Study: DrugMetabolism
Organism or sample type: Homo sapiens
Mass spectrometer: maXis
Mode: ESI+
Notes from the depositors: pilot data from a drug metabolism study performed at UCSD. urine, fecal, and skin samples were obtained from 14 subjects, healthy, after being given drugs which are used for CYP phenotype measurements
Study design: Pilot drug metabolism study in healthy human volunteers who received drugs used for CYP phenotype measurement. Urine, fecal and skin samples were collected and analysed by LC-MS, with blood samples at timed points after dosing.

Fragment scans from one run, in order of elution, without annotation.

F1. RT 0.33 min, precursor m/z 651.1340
293.1007 24
315.0805 999
316.0836 106
357.0166 22
359.0447 430
360.0486 66
651.1338 474

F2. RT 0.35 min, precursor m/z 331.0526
155.0229 26
181.0648 66
183.0459 34
198.0799 34
200.0436 31
206.9922 26
225.0539 95
243.0670 88
245.0608 59
261.0700 27
269.0386 42
279.0881 26
287.0519 70
288.0590 27
290.0403 31
305.0441 50
305.0673 107
331.0537 999

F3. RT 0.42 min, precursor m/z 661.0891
160.9502 76
315.0785 999
318.0847 52
325.0081 58
337.0604 218
346.9977 54
359.0405 68
369.0015 152
381.0237 90
392.9951 66
439.0304 54
478.0696 64
478.9981 56
512.0082 58
517.5684 62
575.0015 66
603.0554 76
661.0833 540

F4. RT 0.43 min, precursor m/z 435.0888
140.9082 78
225.0512 125
269.0415 83
273.0446 78
287.0486 148
293.0961 83
304.8419 70
315.0749 120
316.0797 93
317.9842 90
331.0454 999
332.0451 88
335.0337 95
337.0612 250
340.9721 80
347.0266 85
349.0638 165
350.0349 65

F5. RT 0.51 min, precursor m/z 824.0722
203.0518 384
270.0003 106
293.0946 100
315.0804 300
351.0828 134
524.9675 122
566.9894 128
627.0508 122
635.9746 165
644.0074 999
645.0234 390
645.0851 128
669.0917 100
694.0035 134
705.0803 94
727.0160 131
755.0132 87
755.0614 112

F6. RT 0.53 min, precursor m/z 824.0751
203.0527 334
293.0914 102
315.0712 150
350.0784 114
461.9150 90
524.0001 120
554.8850 102
576.0060 102
643.9195 93
644.0050 999
645.0211 187
648.0077 84
661.0838 99
698.0616 96
703.0563 105
747.0286 84
756.0034 105
804.8525 108

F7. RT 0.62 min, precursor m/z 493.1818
89.8691 29
120.0837 143
121.0864 42
152.0687 114
164.9181 38
166.0876 999
167.0904 161
168.0714 43
222.9673 37
245.0449 52
252.7938 25
261.0779 51
287.0527 60
345.9741 24
348.0000 56
395.9352 34
436.0125 39
490.9688 46

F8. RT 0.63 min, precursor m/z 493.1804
103.0534 68
120.0805 320
131.0479 87
152.0709 230
166.0863 999
167.0922 230
208.8576 80
221.0018 61
229.0147 109
315.0825 75
316.1369 61
349.0468 73
372.0675 102
388.9373 82
391.1070 68
397.2166 63
435.0114 70
467.2674 78

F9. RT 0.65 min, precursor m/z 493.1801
120.0796 163
132.0555 46
152.0721 122
166.0877 999
183.0555 57
210.0471 42
225.0439 38
257.0795 36
310.8733 48
326.0380 37
331.0187 43
331.0489 94
347.0220 34
353.0419 49
367.0418 40
396.0585 52
470.7104 52
475.3924 52

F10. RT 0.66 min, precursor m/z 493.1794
103.0559 34
120.0832 211
121.0867 31
152.0705 124
164.9184 25
166.0865 999
167.0925 177
268.9919 42
276.9307 41
280.9965 23
312.9571 47
328.1091 34
331.0565 68
375.0130 25
392.9959 29
423.5161 37
423.9821 22
444.9888 24

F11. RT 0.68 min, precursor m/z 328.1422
82.9503 76
152.0725 999
153.0742 252
153.8460 76
166.0861 284
178.0795 76
190.8692 108
254.0277 76
264.1225 144
287.0276 76
291.0452 76
291.8872 129
292.1183 331
301.0595 85
303.9620 88
305.0528 64
310.1303 592
311.1335 264

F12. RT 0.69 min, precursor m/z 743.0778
122.0630 308
188.0731 79
210.0479 79
331.9337 82
361.1183 102
493.9624 151
497.0746 95
502.9239 128
533.0151 92
533.9199 88
582.0939 79
622.0450 144
643.9097 259
644.0092 999
644.9691 102
645.0259 157
645.1516 95
724.7816 95

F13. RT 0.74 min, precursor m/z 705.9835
203.0539 38
217.0881 45
317.0472 45
436.7426 41
454.7715 40
485.9679 43
527.9411 50
602.0275 38
638.1607 46
643.8442 106
644.0109 999
644.7251 71
645.0187 118
647.7283 38
650.8439 43
652.0038 48
687.2710 50
705.9914 56

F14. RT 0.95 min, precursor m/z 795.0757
174.0470 93
203.0468 50
454.7921 61
486.8711 54
541.8634 61
542.7535 76
622.3567 52
622.6915 76
643.7457 61
643.8968 74
644.0140 999
645.0086 126
646.0214 104
649.8195 56
650.8623 65
672.4038 65
712.8590 65
751.8386 61

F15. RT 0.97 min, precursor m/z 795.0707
83.0214 40
172.0568 29
174.0516 138
175.0601 40
277.9908 35
449.3794 55
564.8143 75
572.1514 42
572.8301 54
643.9208 65
644.0084 999
645.0226 141
645.1238 24
645.5777 29
646.0131 64
672.8188 32
716.8593 28

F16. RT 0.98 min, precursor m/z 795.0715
174.0541 203
185.0466 34
300.8270 26
325.1227 30
434.8891 30
464.8397 25
494.8481 25
536.8265 46
561.2915 29
588.9717 24
643.1267 25
644.0092 999
644.8999 33
645.0143 164
646.3922 27
654.8621 23
729.9266 30
742.7181 34

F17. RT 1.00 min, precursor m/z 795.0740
163.0362 31
174.0536 107
226.9492 21
310.9032 27
343.0073 21
370.9253 26
446.8284 27
460.8984 22
523.9061 29
596.8484 24
639.8737 38
644.0139 999
645.0242 200
646.0160 83
648.4672 26
668.9171 22
671.9316 27
722.3271 32

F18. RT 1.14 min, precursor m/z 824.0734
143.0363 60
202.9892 71
203.0380 158
204.0543 80
417.9168 69
538.9820 47
562.8721 51
606.8471 74
644.0117 999
644.2642 78
645.0056 254
646.7953 58
654.6016 45
670.9341 47
702.6364 67
747.7342 67
797.9650 51
804.8765 47

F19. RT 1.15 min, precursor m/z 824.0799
203.0101 48
203.0564 213
315.0939 51
430.8872 48
433.9131 37
612.6944 48
638.0519 46
644.0151 999
645.0108 156
650.8954 40
652.0252 55
664.7366 59
673.9046 53
704.8901 86
705.7048 42
711.9749 46
724.9405 84
768.9449 59

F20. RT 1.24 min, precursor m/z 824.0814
181.0806 109
186.0764 99
203.0524 699
325.9307 89
545.8812 83
586.9207 77
599.8856 77
613.7707 144
625.3499 128
643.8363 83
643.9607 265
644.0121 999
650.1577 89
650.8316 109
662.9286 73
675.9970 112
710.8777 124
736.8694 77

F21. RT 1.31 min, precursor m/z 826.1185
133.0863 37
146.0603 44
188.0678 100
189.0763 33
203.0529 124
204.0596 36
205.0984 349
206.1059 56
211.0964 33
240.9102 33
592.8918 43
622.0264 999
623.0349 165
644.0080 349
645.0206 75
646.0204 62
717.0037 31
730.8876 31

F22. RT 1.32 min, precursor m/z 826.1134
172.0856 60
188.0726 153
188.1214 36
203.0546 123
204.0579 38
205.0985 245
333.9523 46
415.9800 33
461.0627 38
479.9037 34
506.9258 56
538.0172 47
602.3212 50
612.0497 37
622.0299 999
623.0214 73
644.0063 160
645.0277 69

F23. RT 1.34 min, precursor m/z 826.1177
144.0839 29
188.0726 206
198.8312 25
203.0507 49
205.0987 118
206.0965 46
206.1236 38
331.9506 31
356.0195 30
477.9927 37
537.2794 33
622.0297 999
622.1694 28
623.0317 147
624.0341 41
644.0132 211
645.0002 27
645.8137 32

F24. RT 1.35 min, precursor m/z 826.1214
175.0378 23
188.0681 207
189.0730 30
203.0543 168
205.0971 269
206.1042 53
207.1030 36
227.9269 22
249.0636 64
395.9671 21
455.0980 31
547.1465 21
622.0299 999
623.0342 158
626.3360 28
644.0104 359
645.0198 53
789.9657 27

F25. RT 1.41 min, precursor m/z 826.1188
188.0497 24
188.0704 120
203.0527 82
205.0985 293
206.1004 61
540.0102 29
622.0287 999
623.0367 116
624.0358 44
644.0126 179
644.9934 20

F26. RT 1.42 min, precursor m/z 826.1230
118.0662 25
188.0698 165
189.0757 37
203.0516 89
204.0573 33
205.0978 375
206.1033 74
209.1190 22
415.9678 35
442.4355 21
539.9908 23
622.0297 999
623.0325 151
624.0389 48
644.0101 179
645.0134 33
663.3869 20
685.0232 37

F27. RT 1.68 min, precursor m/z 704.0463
216.8987 33
521.9526 27
538.8301 39
570.7318 36
572.8642 29
581.9776 22
585.0114 22
602.0505 50
608.9523 36
626.0392 25
627.0403 36
643.0040 28
643.7905 23
643.8878 37
644.0117 999
644.9269 44
645.0181 130
646.0120 27

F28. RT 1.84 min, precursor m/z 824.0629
203.0503 516
561.0229 96
589.4931 73
611.9913 73
622.0123 119
622.9669 79
644.0040 999
645.0209 218
645.9777 63
667.9088 66
676.5019 89
688.4250 79
695.9126 63
698.0385 96
722.8173 73
732.9629 79
779.6361 63
821.9952 116

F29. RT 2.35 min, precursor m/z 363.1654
83.0227 938
167.0319 999
238.0401 754
304.9437 326
342.1615 408
361.2372 530

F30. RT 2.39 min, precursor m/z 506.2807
102.0564 198
147.0764 244
159.0931 293
232.9864 121
271.1797 121
377.2060 126
401.2813 186
424.2464 149
427.0431 132
459.2506 152
459.9159 212
460.2487 238
482.9161 121
488.2537 307
488.3188 244
491.8051 141
501.5323 218
506.2800 999
